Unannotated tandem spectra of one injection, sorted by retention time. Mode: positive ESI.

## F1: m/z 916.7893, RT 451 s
78.0451:16.1,123.1161:34.0,145.0972:22.0,269.2264:13.4,505.3971:18.8,571.4636:9.3,595.4726:11.6,597.4867:100.0,601.5185:14.2,617.5148:29.5,618.5051:21.8,619.4743:14.8,621.4846:27.3,899.7158:21.2

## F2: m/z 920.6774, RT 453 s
184.0720:35.6,262.2315:37.6,600.5084:100.0,885.7866:95.8,886.5346:31.4

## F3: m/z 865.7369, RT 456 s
163.1463:73.5,201.1635:41.7,241.1958:42.9,355.0630:44.9,529.4312:83.3,544.4466:27.0,547.4727:59.6,564.4656:31.1,569.4628:37.5,592.4978:49.1,593.4503:47.9,595.4738:100.0,601.5142:34.3,848.7441:37.9

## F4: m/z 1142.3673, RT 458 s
147.0643:19.2,221.0853:100.0,295.1016:25.4,369.1205:23.5,574.4844:18.4,585.6405:19.8,1142.3699:9.9

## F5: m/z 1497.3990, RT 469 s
73.0456:20.4,147.0642:10.4,221.0858:100.0,281.0491:60.0,295.1019:10.9,326.9627:7.1,355.0698:61.6,369.1219:17.5,415.0258:13.8,429.0914:65.6,503.1055:46.9,563.0769:7.6,577.1200:6.2,651.1433:9.2

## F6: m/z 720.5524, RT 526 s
115.0768:100.0

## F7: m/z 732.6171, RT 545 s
111.1183:28.8,120.9949:100.0,184.0756:5.0,193.0196:16.0,251.2747:8.5,311.3281:19.5,353.2202:4.4,373.2777:41.0,374.2807:12.1,463.3074:25.1,715.5930:55.2,715.8740:5.5,732.6143:42.2

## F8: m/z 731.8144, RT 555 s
89.0588:19.8,120.9950:100.0,383.2437:6.7,463.3082:13.2

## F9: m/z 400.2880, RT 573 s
90.0896:100.0,99.0074:77.2

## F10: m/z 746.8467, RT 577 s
85.1012:9.1,133.0857:8.6,267.2698:15.6,271.2642:9.3,509.4071:8.6,730.5406:5.3,746.8458:100.0

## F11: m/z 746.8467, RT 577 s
184.0709:7.3,369.1307:14.7,395.2231:9.6,421.2009:12.8,536.3035:11.2,620.8058:7.5,711.5186:4.8,730.5311:9.6,746.8478:100.0

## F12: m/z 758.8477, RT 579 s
184.0706:4.7,222.0818:7.5,356.0685:11.8,429.0828:5.4,484.3625:13.4,534.6091:7.2,548.8980:9.4,758.8502:100.0

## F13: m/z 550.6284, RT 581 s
115.0758:15.5,133.0853:22.6,207.1153:23.5,431.3539:13.7,550.6280:100.0

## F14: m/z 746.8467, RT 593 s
221.1346:24.1,605.5369:18.6,746.8552:100.0

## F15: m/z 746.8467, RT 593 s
586.2092:14.0,601.4198:7.3,730.5737:4.6,746.8506:100.0

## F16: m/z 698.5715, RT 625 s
71.0843:42.7,83.0844:100.0,85.0975:11.8,104.9985:70.9,107.0133:11.3,111.1152:84.3,166.0792:17.2,177.0184:24.0

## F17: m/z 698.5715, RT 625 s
89.0056:14.8,97.1003:36.3,105.0012:100.0,357.2773:32.1,429.3069:38.7,698.5796:20.4

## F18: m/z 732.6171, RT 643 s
120.9944:100.0,193.0136:13.3,211.0264:15.6,612.3613:10.2,673.5594:9.1,717.6325:8.2

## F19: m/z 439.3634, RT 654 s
71.0868:23.3,89.0583:21.2,177.1077:16.2,283.1736:100.0,284.0463:9.6,399.1932:6.7,423.3300:29.4

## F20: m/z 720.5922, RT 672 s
185.0777:100.0,283.2622:47.8,397.2751:45.0

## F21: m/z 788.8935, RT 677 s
184.0742:27.9,575.9177:6.7,788.8951:100.0

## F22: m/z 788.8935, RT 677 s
133.0818:11.1,184.0727:19.8,638.1389:12.7,788.8977:100.0

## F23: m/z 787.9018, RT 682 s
184.0731:100.0,357.1833:25.8,726.5137:15.6

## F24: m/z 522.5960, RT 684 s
100.1120:51.1,272.9675:26.1,522.5930:100.0

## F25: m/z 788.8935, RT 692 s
87.0420:10.9,183.1007:5.6,444.2721:1.7,492.8694:10.8,788.8962:100.0

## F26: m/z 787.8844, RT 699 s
184.0714:100.0,709.4282:8.6

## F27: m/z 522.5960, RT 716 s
100.1137:12.5,227.0826:9.6,391.3169:15.8,522.5960:100.0

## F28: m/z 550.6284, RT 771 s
89.0568:14.4,217.1010:30.7,550.6262:100.0

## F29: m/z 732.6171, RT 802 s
83.0832:12.3,120.9949:100.0,294.9473:9.7,403.1705:5.0,413.2267:5.8,492.8772:4.5

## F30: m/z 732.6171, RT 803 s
81.0683:60.1,97.1023:8.6,113.1317:100.0,120.9964:47.1,525.3380:21.3,715.5895:71.1,716.2684:8.0,730.5896:15.5

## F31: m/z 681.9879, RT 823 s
268.9970:100.0,269.9999:13.6,273.0074:4.5,353.9683:12.0,602.9721:4.3

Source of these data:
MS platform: 6560 Q-TOF LC/MS
Study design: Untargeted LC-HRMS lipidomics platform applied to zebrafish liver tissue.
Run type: pooled QC
Data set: Lipidomics of zebrafish liver tissues
Accession: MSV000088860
